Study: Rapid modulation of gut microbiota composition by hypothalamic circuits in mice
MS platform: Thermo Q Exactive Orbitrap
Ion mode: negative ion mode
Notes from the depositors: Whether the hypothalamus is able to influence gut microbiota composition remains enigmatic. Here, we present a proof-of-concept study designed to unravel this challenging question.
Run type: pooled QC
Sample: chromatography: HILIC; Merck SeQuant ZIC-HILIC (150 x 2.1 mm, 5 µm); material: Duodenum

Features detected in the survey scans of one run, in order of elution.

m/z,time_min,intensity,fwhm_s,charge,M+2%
182.998,3.74,3.3e5,29,-,-
148.025,3.74,2.7e5,16,-,-
229.006,3.74,2.0e5,81,-,-
88.041,3.74,1.7e5,13,-,-
296.081,3.74,1.6e5,16,-,-
367.093,3.74,1.5e5,16,-,-
217.084,3.74,1.5e5,13,-,-
333.029,3.74,1.2e5,16,-,-
183.005,3.74,1.1e5,46,-,-
112.991,3.74,7.7e4,68,-,-
393.065,3.74,7.3e4,20,-,-
335.135,3.74,6.6e4,36,-,-
176.003,3.74,6.0e4,20,-,-
181.996,3.74,5.2e4,13,-,-
163.016,3.74,4.9e4,55,-,-
177.042,3.74,4.7e4,30,-,-
176.039,3.74,2.4e4,13,-,-
164.837,3.74,2.2e4,30,-,-
304.097,3.79,2.8e5,16,-,-
403.161,3.79,7.3e4,13,-,-
186.042,3.79,3.9e4,16,-,-
163.909,3.79,3.5e4,46,-,-
154.016,3.79,2.7e4,39,-,-
127.053,3.79,2.7e4,13,-,-
142.052,3.85,1.9e5,20,-,-
340.074,3.85,8.5e4,13,-,-
145.925,3.85,2.4e4,23,-,-
258.991,3.90,2.6e5,23,-,-
397.096,3.90,1.3e5,19,-,-
306.101,3.90,1.0e5,19,-,-
277.507,3.90,4.1e4,39,-,-
70.948,3.90,2.1e4,19,-,-
498.339,3.95,1.9e5,26,-,-
194.998,3.95,1.6e5,19,-,-
90.981,3.95,1.6e5,33,-,-
499.331,3.95,1.1e5,26,-,-
502.290,3.95,1.0e5,42,-,-
479.149,3.95,7.4e4,19,-,-
182.923,3.95,6.4e4,23,-,-
497.992,3.95,4.8e4,29,-,-
484.274,4.01,2.1e5,29,1,-
349.151,4.01,8.4e4,13,-,-
498.350,4.01,6.9e4,26,-,-
182.974,4.01,6.6e4,88,-,-
543.278,4.01,5.9e4,19,-,-
313.087,4.01,4.9e4,23,-,-
142.925,4.01,3.6e4,42,-,-
327.233,4.01,3.4e4,39,-,-
218.997,4.01,2.8e4,13,-,-
329.031,4.06,1.1e5,19,-,-
507.223,4.06,8.0e4,16,-,-
237.044,4.06,3.7e4,32,-,-
221.031,4.06,2.3e4,29,-,-
394.154,4.12,1.1e5,20,-,-
389.145,4.12,4.6e4,13,-,-
226.003,4.17,1.5e5,10,-,-
176.057,4.17,1.2e5,19,-,-
163.008,4.22,1.5e5,13,-,-
209.067,4.22,1.3e5,26,-,-
91.991,4.22,1.2e5,16,-,-
334.097,4.22,7.2e4,32,-,-
140.011,4.22,6.6e4,156,-,-
188.011,4.22,4.4e4,71,-,-
556.332,4.28,1.9e5,16,1,-
103.041,4.28,1.2e5,19,-,-
366.985,4.28,1.0e5,127,-,-
527.268,4.28,5.5e4,45,-,-
91.015,4.28,5.1e4,42,-,-
179.036,4.28,4.9e4,35,-,-
259.093,4.33,7.7e5,16,-,-
105.020,4.33,5.4e5,10,-,-
208.029,4.33,2.8e5,16,-,-
173.058,4.33,2.4e5,16,-,-
373.173,4.33,2.3e5,16,-,-
494.312,4.33,1.9e5,19,1,-
261.109,4.33,1.7e5,13,-,-
91.028,4.33,1.5e5,32,-,-
191.057,4.33,1.1e5,16,-,-
182.047,4.33,1.0e5,55,-,-
155.875,4.33,8.2e4,13,-,-
716.382,4.33,6.9e4,13,-,-
769.506,4.33,6.6e4,26,-,-
245.114,4.33,6.6e4,16,-,-
416.193,4.33,6.0e4,23,-,-
183.056,4.33,5.8e4,52,-,-
436.169,4.33,5.1e4,13,-,-
229.013,4.33,4.9e4,16,-,-
129.032,4.33,3.2e4,62,-,-
128.984,4.33,3.1e4,13,-,-
201.035,4.33,2.6e4,16,-,-
103.005,4.39,6.1e5,19,-,-
302.066,4.39,5.8e5,13,-,-
119.036,4.39,5.0e5,52,-,-
280.079,4.39,4.3e5,16,-,-
253.060,4.39,3.9e5,16,-,-
329.103,4.39,3.8e5,16,1,-
329.086,4.39,2.7e5,13,-,-
775.551,4.39,1.8e5,26,-,-
528.263,4.39,1.6e5,29,1,-
304.063,4.39,1.4e5,13,-,-
